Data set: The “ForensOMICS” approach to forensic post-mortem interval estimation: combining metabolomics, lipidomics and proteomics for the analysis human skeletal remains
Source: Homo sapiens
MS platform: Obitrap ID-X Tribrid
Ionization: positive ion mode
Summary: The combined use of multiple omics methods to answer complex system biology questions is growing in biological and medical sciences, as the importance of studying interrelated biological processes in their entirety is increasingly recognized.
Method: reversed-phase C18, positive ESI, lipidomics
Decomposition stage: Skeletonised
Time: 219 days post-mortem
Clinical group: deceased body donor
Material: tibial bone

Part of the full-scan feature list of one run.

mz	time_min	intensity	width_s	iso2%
902.128	2.39	6.8e5	2	-
539.720	2.39	6.3e5	7	-
887.611	2.39	6.3e5	8	-
601.473	2.39	5.9e5	17	-
583.077	2.39	5.8e5	7	-
607.431	2.39	5.4e5	9	-
924.141	2.39	4.7e5	5	-
392.334	2.39	4.1e5	6	-
554.464	2.39	3.9e5	2	-
518.421	2.39	3.6e5	5	-
480.391	2.39	3.3e5	10	-
622.442	2.39	3.2e5	3	-
801.063	2.39	3.0e5	9	-
673.496	2.39	3.0e5	6	-
642.480	2.39	2.9e5	5	-
519.713	2.39	2.8e5	3	-
682.365	2.39	2.6e5	3	-
499.373	2.39	2.6e5	6	-
658.207	2.39	2.5e5	5	-
423.389	2.39	2.4e5	4	-
686.506	2.39	2.3e5	10	-
965.719	2.39	2.2e5	9	-
443.339	2.39	2.2e5	14	-
612.506	2.39	2.1e5	7	-
495.432	2.39	2.1e5	6	-
707.493	2.39	2.0e5	8	-
717.556	2.39	1.9e5	9	-
464.375	2.39	1.9e5	11	-
539.051	2.40	1.0e6	7	-
517.417	2.40	4.8e5	5	-
1125.829	2.40	3.0e5	5	-
769.372	2.40	2.4e5	6	-
656.455	2.40	2.3e5	5	-
641.446	2.40	2.2e5	19	-
521.386	2.40	1.8e5	5	-
522.357	2.41	3.7e5	7	-
674.464	2.41	4.1e5	5	-
539.385	2.42	8.7e5	7	-
702.498	2.42	5.5e5	6	-
363.338	2.42	2.6e5	10	-
